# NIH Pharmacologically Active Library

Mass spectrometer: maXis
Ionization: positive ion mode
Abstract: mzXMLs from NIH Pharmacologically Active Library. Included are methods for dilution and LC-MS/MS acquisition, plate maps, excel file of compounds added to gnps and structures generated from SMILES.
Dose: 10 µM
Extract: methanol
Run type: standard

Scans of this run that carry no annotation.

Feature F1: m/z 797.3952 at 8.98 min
(121.096, 20);
(122.099, 49);
(136.112, 36);
(137.110, 21);
(194.011, 26);
(223.077, 20);
(226.038, 21);
(227.207, 20);
(265.959, 27);
(270.045, 25);
(283.024, 27);
(284.057, 22);
(357.072, 27);
(419.318, 21);
(465.304, 21);
(537.412, 25);
(728.944, 25);
(793.509, 21);
(793.584, 26);
(794.515, 32);
(795.542, 64);
(797.400, 100)

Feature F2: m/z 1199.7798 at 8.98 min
(219.176, 18);
(220.172, 12);
(226.952, 13);
(243.947, 14);
(259.180, 10);
(289.276, 11);
(494.402, 9);
(495.053, 11);
(537.396, 62);
(538.394, 20);
(539.402, 15);
(540.419, 9);
(563.242, 11);
(643.840, 9);
(685.429, 16);
(730.320, 13);
(731.159, 10);
(786.371, 9);
(902.102, 10);
(1172.504, 10);
(1197.759, 22);
(1199.771, 100)

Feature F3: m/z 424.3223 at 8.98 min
(161.095, 45);
(172.104, 45);
(175.109, 43);
(210.103, 43);
(210.131, 41);
(240.185, 41);
(252.059, 44);
(256.129, 40);
(266.206, 51);
(283.272, 41);
(300.194, 43);
(301.187, 48);
(310.174, 40);
(321.104, 43);
(338.209, 47);
(368.263, 81);
(369.290, 52);
(394.166, 41);
(395.289, 44);
(404.226, 63);
(409.296, 65);
(424.322, 100)

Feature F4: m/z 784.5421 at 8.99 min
(107.050, 24);
(122.097, 100);
(124.089, 17);
(221.122, 16);
(226.949, 18);
(244.168, 20);
(264.157, 21);
(321.186, 20);
(353.195, 19);
(362.862, 19);
(415.183, 18);
(439.338, 17);
(460.858, 17);
(473.233, 17);
(498.291, 17);
(663.447, 19);
(730.831, 15);
(762.464, 19);
(764.158, 15);
(768.163, 26);
(781.820, 19);
(782.026, 17)

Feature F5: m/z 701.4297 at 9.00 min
(158.962, 22);
(181.051, 16);
(226.951, 15);
(228.148, 17);
(253.071, 10);
(389.256, 16);
(401.283, 11);
(479.249, 12);
(495.264, 16);
(496.252, 15);
(497.276, 18);
(498.263, 13);
(521.856, 12);
(589.323, 11);
(591.387, 12);
(592.394, 13);
(629.328, 15);
(645.367, 100);
(646.371, 28);
(647.366, 14);
(699.475, 23);
(701.428, 88)

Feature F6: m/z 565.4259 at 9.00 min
(82.969, 12);
(136.120, 12);
(153.024, 10);
(226.951, 12);
(279.263, 14);
(282.288, 10);
(283.281, 10);
(289.137, 14);
(313.196, 11);
(351.372, 9);
(368.350, 12);
(395.221, 10);
(405.475, 12);
(466.386, 12);
(506.288, 12);
(521.393, 22);
(522.402, 10);
(523.402, 10);
(526.404, 11);
(549.576, 11);
(563.377, 100);
(565.426, 46)

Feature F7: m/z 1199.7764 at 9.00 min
(142.075, 10);
(219.177, 11);
(223.092, 9);
(279.084, 8);
(341.019, 10);
(366.168, 8);
(379.925, 8);
(411.126, 8);
(503.909, 9);
(537.395, 20);
(537.445, 8);
(538.391, 21);
(555.391, 10);
(653.624, 11);
(749.389, 8);
(786.323, 11);
(842.407, 8);
(919.768, 10);
(921.582, 22);
(921.640, 8);
(1197.762, 27);
(1199.765, 100)

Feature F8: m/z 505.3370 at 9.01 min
(108.082, 21);
(132.987, 27);
(165.165, 19);
(168.068, 20);
(208.056, 22);
(228.102, 25);
(287.144, 22);
(314.275, 20);
(381.207, 19);
(414.028, 22);
(429.119, 20);
(433.355, 19);
(451.413, 20);
(465.314, 22);
(467.388, 23);
(468.353, 22);
(482.290, 20);
(501.343, 20);
(503.337, 20);
(503.367, 61);
(503.410, 31);
(505.341, 100)

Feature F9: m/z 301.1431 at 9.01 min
(91.055, 32);
(108.961, 22);
(155.035, 30);
(158.101, 26);
(160.109, 22);
(171.111, 24);
(184.105, 25);
(185.117, 100);
(186.128, 26);
(187.085, 22);
(197.123, 22);
(198.082, 32);
(210.134, 23);
(212.237, 86);
(220.871, 22);
(227.120, 31);
(238.086, 26);
(270.098, 23);
(272.231, 32);
(286.147, 25);
(298.265, 31);
(299.211, 30)

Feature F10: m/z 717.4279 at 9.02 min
(121.068, 18);
(175.130, 14);
(200.772, 15);
(221.143, 15);
(228.153, 14);
(397.293, 15);
(441.219, 25);
(486.087, 17);
(489.313, 15);
(497.087, 14);
(497.277, 100);
(498.288, 49);
(499.282, 24);
(508.299, 17);
(642.369, 16);
(669.400, 16);
(690.752, 14);
(692.982, 14);
(713.640, 15);
(713.943, 15);
(714.805, 18);
(715.487, 14)

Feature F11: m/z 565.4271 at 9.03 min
(115.024, 11);
(158.964, 26);
(159.081, 10);
(250.154, 11);
(267.174, 10);
(282.265, 12);
(282.914, 13);
(332.211, 10);
(337.986, 10);
(353.199, 10);
(421.305, 10);
(470.194, 14);
(475.313, 10);
(475.417, 10);
(523.383, 10);
(525.428, 12);
(543.314, 10);
(562.345, 22);
(562.567, 10);
(563.133, 12);
(563.375, 100);
(565.425, 38)

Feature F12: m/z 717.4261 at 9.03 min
(66.035, 9);
(108.082, 9);
(109.102, 9);
(159.028, 9);
(228.151, 18);
(265.031, 11);
(273.072, 9);
(310.115, 9);
(336.108, 9);
(375.211, 9);
(384.357, 9);
(441.216, 18);
(442.227, 16);
(497.281, 100);
(498.279, 40);
(554.416, 10);
(569.385, 10);
(591.160, 10);
(660.025, 9);
(681.425, 10);
(715.469, 10);
(717.428, 15)

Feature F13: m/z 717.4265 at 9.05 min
(121.061, 10);
(131.073, 7);
(151.110, 6);
(193.160, 6);
(226.955, 6);
(228.144, 9);
(313.188, 11);
(375.666, 6);
(397.277, 8);
(407.301, 6);
(441.207, 10);
(442.222, 7);
(455.193, 6);
(486.552, 6);
(497.280, 100);
(498.283, 34);
(499.287, 11);
(550.888, 6);
(694.009, 6);
(714.220, 6);
(715.800, 6);
(717.428, 14)

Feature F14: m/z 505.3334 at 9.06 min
(109.108, 22);
(157.870, 18);
(184.891, 16);
(191.116, 16);
(192.136, 17);
(212.141, 17);
(213.151, 16);
(228.745, 17);
(232.093, 16);
(252.878, 19);
(253.876, 23);
(273.128, 15);
(361.805, 19);
(392.153, 17);
(392.232, 18);
(452.429, 18);
(467.268, 17);
(485.297, 16);
(485.415, 16);
(503.371, 18);
(503.425, 33);
(505.334, 100)

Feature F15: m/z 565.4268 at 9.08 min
(122.097, 14);
(156.957, 13);
(158.962, 48);
(163.107, 13);
(224.148, 14);
(226.953, 69);
(312.172, 16);
(339.305, 21);
(359.232, 14);
(393.234, 16);
(404.174, 13);
(418.288, 15);
(419.367, 15);
(430.270, 13);
(506.132, 17);
(522.375, 20);
(523.395, 20);
(525.391, 13);
(526.052, 14);
(563.380, 100);
(563.687, 14);
(565.429, 54)

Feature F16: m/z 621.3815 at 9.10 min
(76.061, 21);
(105.871, 19);
(161.103, 35);
(170.940, 22);
(174.128, 21);
(178.167, 21);
(242.958, 19);
(254.149, 23);
(286.962, 21);
(288.181, 20);
(313.181, 100);
(338.114, 21);
(511.267, 21);
(515.325, 19);
(553.392, 50);
(554.393, 20);
(557.279, 19);
(577.425, 21);
(581.469, 21);
(619.386, 29);
(619.426, 23);
(619.724, 21)

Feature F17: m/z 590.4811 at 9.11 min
(104.990, 47);
(122.099, 85);
(164.011, 56);
(184.889, 49);
(253.888, 44);
(267.038, 50);
(290.137, 46);
(307.680, 39);
(346.358, 52);
(405.235, 50);
(447.826, 50);
(496.267, 41);
(502.677, 47);
(512.438, 40);
(546.362, 40);
(550.431, 39);
(552.529, 49);
(587.131, 39);
(587.519, 49);
(587.552, 100);
(588.381, 64);
(588.419, 44)

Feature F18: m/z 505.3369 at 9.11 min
(92.069, 16);
(108.084, 16);
(184.892, 26);
(190.125, 16);
(191.062, 16);
(217.157, 15);
(262.230, 20);
(268.171, 15);
(347.051, 17);
(349.265, 18);
(361.290, 15);
(385.907, 21);
(389.371, 17);
(467.336, 31);
(467.380, 18);
(468.392, 15);
(473.897, 18);
(491.481, 15);
(500.132, 18);
(502.384, 17);
(503.430, 23);
(505.335, 100)

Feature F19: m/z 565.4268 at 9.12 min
(122.095, 19);
(156.949, 22);
(158.963, 47);
(176.146, 23);
(226.954, 52);
(253.188, 20);
(267.226, 20);
(282.276, 29);
(300.368, 21);
(316.165, 23);
(356.340, 18);
(363.200, 20);
(383.175, 19);
(388.457, 19);
(434.371, 20);
(476.012, 21);
(497.289, 30);
(504.432, 19);
(542.434, 19);
(562.407, 23);
(563.377, 100);
(565.419, 76)

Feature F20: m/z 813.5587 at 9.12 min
(58.073, 38);
(121.068, 30);
(146.991, 24);
(154.107, 35);
(160.006, 30);
(226.955, 25);
(227.180, 33);
(272.139, 25);
(294.892, 28);
(311.062, 28);
(313.178, 23);
(323.240, 29);
(436.406, 27);
(550.356, 25);
(624.370, 23);
(633.383, 34);
(754.493, 25);
(758.468, 27);
(771.365, 27);
(809.513, 27);
(811.518, 31);
(813.555, 100)

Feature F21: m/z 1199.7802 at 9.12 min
(123.115, 50);
(219.952, 68);
(220.167, 51);
(226.947, 79);
(260.174, 67);
(281.937, 51);
(294.943, 43);
(321.939, 45);
(347.147, 50);
(362.923, 51);
(432.937, 71);
(437.184, 51);
(517.899, 50);
(521.788, 43);
(522.866, 76);
(537.413, 87);
(652.881, 66);
(685.412, 76);
(899.578, 51);
(1172.811, 55);
(1196.722, 88);
(1197.740, 100)

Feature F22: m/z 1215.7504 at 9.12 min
(129.995, 13);
(158.966, 19);
(201.094, 19);
(226.953, 28);
(313.186, 22);
(319.134, 13);
(400.975, 15);
(401.968, 14);
(436.868, 13);
(538.823, 20);
(543.101, 14);
(557.504, 14);
(561.156, 16);
(578.339, 14);
(580.835, 14);
(741.691, 14);
(799.769, 15);
(882.909, 15);
(920.776, 16);
(1212.667, 13);
(1213.742, 48);
(1215.736, 100)

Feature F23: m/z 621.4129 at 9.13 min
(121.074, 18);
(134.998, 18);
(186.878, 20);
(240.967, 21);
(241.953, 18);
(242.957, 22);
(263.207, 23);
(273.118, 23);
(311.294, 17);
(312.306, 17);
(313.182, 27);
(313.187, 31);
(340.363, 22);
(341.366, 22);
(470.224, 18);
(475.382, 17);
(527.390, 20);
(563.403, 19);
(578.351, 18);
(596.301, 25);
(619.385, 36);
(621.418, 100)

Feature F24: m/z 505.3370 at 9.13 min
(125.064, 27);
(127.075, 24);
(127.107, 28);
(158.963, 20);
(174.938, 21);
(185.892, 24);
(186.892, 24);
(246.175, 20);
(254.060, 27);
(278.167, 23);
(303.807, 21);
(360.149, 31);
(369.355, 24);
(379.177, 21);
(425.285, 34);
(452.869, 27);
(463.460, 34);
(465.312, 35);
(485.345, 22);
(502.306, 21);
(503.304, 56);
(505.336, 100)

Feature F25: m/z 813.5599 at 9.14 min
(122.094, 21);
(123.120, 18);
(133.985, 21);
(158.960, 17);
(197.973, 15);
(207.070, 16);
(219.091, 20);
(226.952, 26);
(231.211, 17);
(244.176, 16);
(253.122, 16);
(265.969, 18);
(272.171, 18);
(272.181, 16);
(292.998, 16);
(345.273, 16);
(477.411, 15);
(571.406, 19);
(662.456, 20);
(758.507, 16);
(787.451, 19);
(813.559, 100)

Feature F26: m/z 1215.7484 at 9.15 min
(145.965, 29);
(158.965, 35);
(174.928, 31);
(265.956, 28);
(285.003, 27);
(313.177, 33);
(344.231, 40);
(372.103, 28);
(399.725, 28);
(441.163, 31);
(499.478, 30);
(537.794, 29);
(551.421, 31);
(552.922, 31);
(622.794, 35);
(651.712, 31);
(826.127, 30);
(871.256, 31);
(984.807, 29);
(985.232, 28);
(1213.726, 40);
(1215.743, 100)

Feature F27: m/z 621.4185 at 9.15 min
(129.990, 25);
(168.944, 19);
(185.082, 19);
(209.080, 22);
(209.123, 23);
(226.952, 27);
(240.961, 21);
(311.296, 26);
(315.182, 21);
(340.337, 21);
(409.131, 22);
(473.302, 25);
(506.289, 25);
(519.749, 22);
(576.852, 28);
(581.387, 22);
(581.858, 20);
(590.222, 23);
(604.528, 23);
(606.820, 33);
(618.500, 20);
(621.414, 100)

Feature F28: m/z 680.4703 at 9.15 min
(129.988, 28);
(235.050, 28);
(294.127, 28);
(317.022, 26);
(322.203, 30);
(334.872, 25);
(334.927, 31);
(361.162, 27);
(373.228, 26);
(383.140, 31);
(439.203, 58);
(440.204, 28);
(451.062, 27);
(474.420, 26);
(495.259, 100);
(551.326, 75);
(551.393, 25);
(607.390, 46);
(629.498, 28);
(677.442, 52);
(678.449, 31);
(680.472, 34)

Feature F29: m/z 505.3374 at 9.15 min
(104.970, 19);
(122.095, 19);
(155.067, 17);
(184.881, 26);
(185.014, 24);
(192.918, 22);
(240.154, 18);
(276.156, 20);
(278.217, 17);
(308.064, 18);
(312.791, 20);
(320.879, 19);
(352.874, 24);
(435.209, 24);
(454.429, 18);
(457.272, 20);
(470.328, 20);
(489.326, 19);
(501.366, 19);
(503.334, 19);
(503.434, 22);
(505.331, 100)

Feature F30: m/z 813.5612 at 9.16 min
(122.097, 15);
(130.059, 18);
(150.132, 18);
(200.944, 15);
(205.156, 15);
(219.179, 17);
(223.035, 15);
(238.907, 16);
(282.134, 14);
(425.823, 20);
(443.784, 16);
(466.288, 15);
(480.369, 15);
(482.469, 15);
(482.779, 17);
(503.708, 15);
(537.434, 15);
(626.331, 16);
(686.855, 16);
(758.562, 15);
(811.506, 19);
(813.557, 100)

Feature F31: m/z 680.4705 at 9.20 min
(184.005, 50);
(261.891, 52);
(280.279, 41);
(283.252, 55);
(289.168, 46);
(306.881, 47);
(327.076, 41);
(383.129, 86);
(387.379, 63);
(399.120, 52);
(413.280, 48);
(439.199, 63);
(486.253, 48);
(496.283, 86);
(584.867, 43);
(618.793, 52);
(623.381, 45);
(630.002, 47);
(646.444, 41);
(661.432, 45);
(677.398, 46);
(680.473, 100)

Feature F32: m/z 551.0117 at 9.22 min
(102.985, 23);
(110.104, 23);
(115.963, 23);
(116.971, 29);
(117.962, 100);
(213.143, 26);
(216.958, 29);
(230.963, 24);
(298.340, 28);
(299.100, 27);
(321.914, 23);
(328.893, 23);
(340.916, 23);
(348.981, 23);
(379.797, 29);
(409.288, 24);
(442.003, 25);
(451.972, 29);
(465.231, 26);
(544.967, 24);
(548.317, 33);
(549.399, 26)

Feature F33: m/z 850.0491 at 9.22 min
(123.985, 26);
(140.077, 23);
(186.123, 18);
(188.116, 20);
(225.928, 21);
(229.197, 19);
(258.956, 19);
(289.185, 17);
(303.894, 19);
(309.190, 18);
(328.947, 18);
(442.744, 19);
(451.938, 19);
(463.181, 18);
(500.991, 26);
(563.963, 18);
(628.589, 23);
(807.999, 100);
(811.009, 17);
(813.227, 18);
(847.394, 18);
(848.269, 22)

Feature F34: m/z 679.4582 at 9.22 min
(82.938, 29);
(175.956, 35);
(182.895, 34);
(209.085, 30);
(218.184, 26);
(241.164, 27);
(269.835, 26);
(333.169, 33);
(380.725, 33);
(381.148, 27);
(383.148, 28);
(391.326, 32);
(402.839, 30);
(414.770, 37);
(441.188, 30);
(448.724, 30);
(495.266, 31);
(553.325, 27);
(553.390, 32);
(635.419, 27);
(677.417, 30);
(679.450, 100)

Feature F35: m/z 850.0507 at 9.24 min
(184.173, 49);
(224.938, 35);
(226.991, 42);
(255.231, 40);
(269.812, 38);
(359.952, 40);
(368.999, 51);
(436.755, 43);
(452.954, 40);
(476.650, 51);
(485.735, 40);
(486.012, 40);
(546.482, 39);
(562.713, 40);
(568.777, 40);
(569.328, 39);
(576.502, 37);
(580.715, 37);
(676.017, 37);
(808.004, 100);
(809.021, 41);
(810.025, 36)

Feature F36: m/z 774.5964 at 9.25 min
(163.112, 24);
(166.128, 26);
(203.138, 25);
(219.171, 49);
(235.174, 24);
(260.241, 30);
(293.187, 25);
(293.216, 35);
(311.933, 31);
(347.243, 29);
(461.747, 32);
(511.355, 100);
(512.357, 26);
(513.372, 32);
(581.987, 25);
(605.796, 25);
(718.497, 30);
(721.472, 25);
(760.585, 51);
(761.552, 26);
(772.451, 25);
(774.586, 39)

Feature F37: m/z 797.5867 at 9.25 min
(149.096, 23);
(175.114, 27);
(219.179, 28);
(255.935, 37);
(265.955, 40);
(268.115, 39);
(275.263, 27);
(306.881, 24);
(312.819, 35);
(355.904, 31);
(373.109, 27);
(392.791, 25);
(394.754, 36);
(405.139, 26);
(433.770, 37);
(450.754, 40);
(580.677, 25);
(751.916, 28);
(794.167, 38);
(795.523, 31);
(795.579, 27);
(797.587, 100)

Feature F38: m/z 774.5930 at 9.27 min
(139.860, 27);
(145.062, 28);
(160.989, 34);
(179.138, 27);
(184.897, 30);
(219.181, 38);
(220.177, 30);
(249.128, 37);
(268.858, 34);
(293.138, 35);
(338.326, 28);
(340.162, 31);
(388.845, 36);
(456.295, 28);
(511.359, 100);
(512.360, 32);
(553.398, 30);
(556.418, 29);
(594.731, 30);
(755.571, 30);
(771.576, 28);
(774.591, 50)

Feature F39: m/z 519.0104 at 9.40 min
(138.944, 84);
(164.072, 96);
(180.005, 89);
(218.890, 81);
(228.908, 75);
(230.881, 95);
(319.959, 79);
(330.986, 93);
(355.236, 77);
(358.059, 88);
(379.351, 75);
(395.487, 100);
(408.824, 82);
(409.835, 84);
(435.259, 84);
(435.786, 82);
(436.306, 75);
(436.867, 98);
(466.773, 93);
(487.737, 77);
(492.116, 86);
(501.302, 77)

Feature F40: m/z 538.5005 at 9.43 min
(169.086, 28);
(196.864, 29);
(321.928, 27);
(323.222, 30);
(328.979, 31);
(361.941, 37);
(368.453, 28);
(386.463, 31);
(388.716, 31);
(395.488, 100);
(396.013, 29);
(402.172, 34);
(419.802, 25);
(424.474, 73);
(442.487, 31);
(451.497, 25);
(455.473, 30);
(463.194, 29);
(479.788, 31);
(483.812, 26);
(526.691, 28);
(536.308, 28)

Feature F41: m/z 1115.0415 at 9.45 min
(92.986, 13);
(115.069, 12);
(151.012, 10);
(155.993, 12);
(162.982, 10);
(176.019, 16);
(177.909, 10);
(189.067, 11);
(192.017, 12);
(194.033, 100);
(196.033, 48);
(196.115, 12);
(197.033, 12);
(202.013, 11);
(363.203, 10);
(516.283, 10);
(791.219, 12);
(816.567, 12);
(858.023, 15);
(916.668, 11);
(925.384, 12);
(1021.473, 10)

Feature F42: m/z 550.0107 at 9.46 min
(58.058, 27);
(95.008, 26);
(113.966, 26);
(115.961, 100);
(133.971, 41);
(155.984, 32);
(171.825, 27);
(184.108, 33);
(193.230, 31);
(210.120, 31);
(259.930, 29);
(290.937, 32);
(292.937, 27);
(310.746, 29);
(319.939, 33);
(342.917, 26);
(356.682, 35);
(442.007, 27);
(456.974, 30);
(497.735, 30);
(507.812, 28);
(531.805, 32)

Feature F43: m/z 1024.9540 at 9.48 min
(133.962, 17);
(179.005, 25);
(231.917, 19);
(287.934, 22);
(431.170, 29);
(452.920, 19);
(501.129, 19);
(672.797, 17);
(675.970, 17);
(811.547, 23);
(864.202, 24);
(894.436, 19);
(897.671, 17);
(921.994, 19);
(982.914, 19);
(986.918, 18);
(991.350, 24);
(1001.941, 100);
(1002.935, 30);
(1003.938, 69);
(1012.916, 21);
(1014.849, 25)

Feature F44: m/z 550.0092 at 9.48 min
(95.013, 29);
(115.960, 100);
(116.958, 65);
(117.960, 57);
(122.062, 26);
(133.003, 35);
(133.974, 49);
(149.945, 26);
(221.946, 32);
(228.917, 26);
(232.920, 29);
(238.960, 26);
(247.926, 31);
(250.920, 27);
(291.956, 28);
(320.907, 30);
(321.930, 27);
(357.250, 31);
(370.840, 26);
(432.916, 27);
(454.939, 26);
(509.257, 29)

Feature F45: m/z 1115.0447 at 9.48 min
(130.963, 10);
(143.907, 14);
(144.022, 12);
(188.878, 10);
(192.020, 14);
(194.035, 100);
(196.035, 50);
(204.035, 12);
(541.149, 11);
(590.478, 12);
(627.297, 13);
(640.899, 11);
(831.054, 11);
(868.297, 10);
(870.533, 10);
(872.037, 11);
(882.453, 10);
(920.909, 10);
(922.012, 12);
(953.363, 12);
(989.802, 10);
(1019.585, 10)

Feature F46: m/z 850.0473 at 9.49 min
(99.982, 19);
(201.791, 19);
(221.175, 24);
(236.966, 25);
(297.117, 25);
(340.924, 20);
(348.178, 19);
(441.995, 19);
(543.951, 27);
(566.961, 23);
(576.889, 22);
(613.979, 18);
(642.063, 24);
(657.654, 20);
(675.987, 22);
(691.583, 19);
(725.578, 25);
(732.268, 28);
(754.302, 27);
(807.994, 100);
(809.003, 34);
(809.473, 22)

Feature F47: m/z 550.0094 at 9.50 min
(46.031, 13);
(113.965, 23);
(114.089, 14);
(115.958, 100);
(132.054, 15);
(133.972, 23);
(159.065, 21);
(166.945, 13);
(183.953, 16);
(185.943, 15);
(188.017, 13);
(238.959, 15);
(270.925, 15);
(319.935, 14);
(321.924, 13);
(326.939, 15);
(371.853, 14);
(390.763, 13);
(446.071, 15);
(446.761, 14);
(453.967, 18);
(466.429, 15)

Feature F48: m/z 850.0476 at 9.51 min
(243.000, 16);
(320.920, 15);
(321.933, 20);
(368.991, 15);
(391.924, 18);
(438.779, 15);
(481.012, 16);
(502.756, 17);
(509.998, 17);
(525.801, 16);
(544.957, 16);
(574.082, 27);
(599.883, 17);
(604.792, 17);
(620.367, 16);
(672.245, 17);
(677.995, 18);
(693.984, 16);
(719.180, 16);
(745.712, 17);
(807.992, 100);
(809.003, 27)

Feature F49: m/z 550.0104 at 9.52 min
(54.929, 24);
(111.977, 26);
(115.960, 100);
(129.059, 25);
(133.972, 47);
(166.934, 24);
(170.941, 26);
(232.930, 26);
(245.931, 27);
(251.869, 26);
(309.810, 24);
(339.946, 36);
(369.940, 26);
(387.751, 30);
(391.873, 25);
(413.959, 24);
(420.149, 31);
(451.793, 25);
(453.955, 25);
(471.117, 29);
(473.700, 28);
(524.966, 27)

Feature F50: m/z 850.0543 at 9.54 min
(114.093, 22);
(256.097, 29);
(280.782, 20);
(320.358, 27);
(320.932, 21);
(344.408, 19);
(357.942, 18);
(411.953, 17);
(523.965, 25);
(623.067, 18);
(635.955, 25);
(642.280, 19);
(648.164, 18);
(656.032, 22);
(675.978, 33);
(684.223, 21);
(695.997, 18);
(702.049, 22);
(757.942, 18);
(808.002, 100);
(808.431, 19);
(809.012, 27)

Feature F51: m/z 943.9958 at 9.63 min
(341.761, 21);
(444.001, 20);
(484.968, 21);
(542.725, 27);
(569.874, 27);
(596.772, 24);
(640.636, 21);
(659.298, 33);
(702.634, 24);
(729.722, 25);
(730.916, 27);
(736.345, 19);
(744.685, 29);
(745.478, 29);
(802.777, 21);
(828.101, 33);
(853.987, 20);
(860.607, 27);
(904.242, 33);
(922.002, 20);
(923.036, 21);
(944.003, 100)

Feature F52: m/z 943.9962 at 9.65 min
(173.137, 49);
(217.086, 44);
(268.832, 21);
(370.748, 37);
(458.707, 21);
(507.516, 34);
(564.929, 37);
(578.238, 23);
(626.729, 22);
(694.690, 20);
(704.239, 32);
(715.821, 21);
(748.345, 26);
(752.374, 27);
(758.857, 20);
(765.775, 30);
(789.596, 21);
(792.289, 38);
(803.211, 32);
(887.497, 27);
(903.063, 24);
(943.989, 100)

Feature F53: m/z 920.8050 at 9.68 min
(175.990, 13);
(250.909, 12);
(299.932, 11);
(321.930, 25);
(330.966, 8);
(341.937, 13);
(342.919, 10);
(431.940, 15);
(433.947, 10);
(453.949, 22);
(543.943, 8);
(545.955, 20);
(565.959, 38);
(566.948, 14);
(657.965, 18);
(675.973, 10);
(677.975, 49);
(678.048, 9);
(678.984, 23);
(789.992, 100);
(791.000, 19);
(808.004, 8)

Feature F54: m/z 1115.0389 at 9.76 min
(46.914, 16);
(46.931, 20);
(47.956, 17);
(88.939, 20);
(126.007, 27);
(169.003, 20);
(176.024, 16);
(193.103, 19);
(194.038, 100);
(195.036, 17);
(196.034, 73);
(197.041, 22);
(197.078, 26);
(198.892, 19);
(418.853, 15);
(619.787, 19);
(664.706, 16);
(671.203, 21);
(688.859, 18);
(820.085, 22);
(881.660, 20);
(896.634, 21)

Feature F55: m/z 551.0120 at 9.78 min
(95.006, 53);
(115.957, 75);
(116.988, 47);
(128.935, 41);
(153.988, 37);
(184.954, 53);
(212.916, 47);
(257.922, 44);
(273.091, 39);
(277.301, 41);
(323.966, 42);
(326.655, 61);
(361.771, 40);
(369.940, 48);
(372.955, 42);
(432.502, 42);
(453.458, 47);
(453.951, 100);
(454.944, 42);
(471.147, 44);
(543.951, 48);
(545.978, 37)

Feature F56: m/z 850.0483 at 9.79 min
(154.988, 12);
(164.960, 14);
(172.002, 16);
(194.000, 13);
(253.964, 17);
(260.923, 21);
(299.934, 13);
(325.925, 15);
(388.998, 21);
(431.944, 14);
(523.953, 13);
(641.040, 16);
(656.802, 14);
(675.990, 21);
(676.058, 18);
(676.980, 15);
(702.107, 13);
(716.849, 15);
(766.519, 15);
(804.289, 14);
(807.999, 100);
(808.993, 27)

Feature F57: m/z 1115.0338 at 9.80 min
(115.122, 15);
(133.989, 14);
(158.965, 15);
(178.018, 16);
(179.007, 16);
(192.021, 25);
(193.083, 13);
(193.994, 17);
(194.034, 100);
(196.032, 55);
(202.020, 13);
(273.216, 14);
(337.850, 13);
(383.955, 20);
(470.336, 13);
(569.746, 15);
(724.259, 14);
(739.621, 18);
(754.078, 19);
(789.966, 14);
(922.921, 13);
(970.468, 18)

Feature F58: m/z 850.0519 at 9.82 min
(112.036, 15);
(175.992, 13);
(234.967, 15);
(245.002, 15);
(257.951, 14);
(299.934, 14);
(328.965, 14);
(348.982, 17);
(411.945, 13);
(412.939, 16);
(420.966, 18);
(431.967, 15);
(482.001, 13);
(523.959, 22);
(529.728, 15);
(543.963, 17);
(587.551, 16);
(675.987, 21);
(680.594, 14);
(807.997, 100);
(808.602, 14);
(808.997, 14)

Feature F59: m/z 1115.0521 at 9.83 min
(59.923, 18);
(127.089, 16);
(129.995, 16);
(146.069, 17);
(176.027, 13);
(192.019, 14);
(194.036, 100);
(195.039, 25);
(196.033, 40);
(197.025, 15);
(198.035, 17);
(380.841, 17);
(397.035, 14);
(417.811, 16);
(517.917, 13);
(544.915, 16);
(573.958, 14);
(595.722, 21);
(923.000, 14);
(945.942, 14);
(983.158, 16);
(1025.911, 14)

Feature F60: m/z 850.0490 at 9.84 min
(133.037, 13);
(260.942, 11);
(264.704, 14);
(299.924, 11);
(318.939, 12);
(329.229, 11);
(337.949, 12);
(368.976, 11);
(451.946, 12);
(461.944, 13);
(523.963, 19);
(530.732, 14);
(538.759, 11);
(543.960, 25);
(563.982, 16);
(583.904, 13);
(639.861, 12);
(655.983, 13);
(676.992, 17);
(808.001, 100);
(808.213, 14);
(809.012, 15)

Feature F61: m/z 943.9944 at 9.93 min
(107.964, 24);
(300.327, 39);
(395.474, 29);
(424.719, 27);
(433.388, 32);
(433.915, 33);
(442.468, 32);
(451.997, 21);
(468.365, 38);
(478.716, 29);
(488.780, 26);
(490.264, 32);
(508.009, 28);
(545.966, 22);
(565.957, 21);
(600.834, 24);
(676.649, 27);
(738.869, 34);
(777.713, 25);
(810.561, 24);
(843.950, 24);
(943.985, 100)

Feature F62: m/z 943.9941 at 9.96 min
(97.058, 26);
(301.224, 15);
(307.034, 25);
(313.094, 23);
(450.906, 19);
(451.495, 21);
(480.486, 18);
(482.477, 27);
(509.783, 21);
(522.743, 18);
(638.724, 17);
(657.955, 19);
(659.958, 18);
(665.651, 18);
(677.980, 19);
(695.966, 16);
(756.053, 19);
(783.602, 19);
(901.982, 18);
(902.029, 23);
(922.063, 16);
(943.993, 100)

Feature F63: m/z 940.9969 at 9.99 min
(136.071, 55);
(371.707, 42);
(388.323, 60);
(399.728, 64);
(442.484, 62);
(451.468, 48);
(451.997, 90);
(473.167, 63);
(480.481, 66);
(507.492, 52);
(508.144, 100);
(525.924, 48);
(622.858, 64);
(624.439, 53);
(646.832, 58);
(684.874, 55);
(751.675, 45);
(815.276, 66);
(875.290, 48);
(901.985, 49);
(902.029, 44);
(921.990, 44)
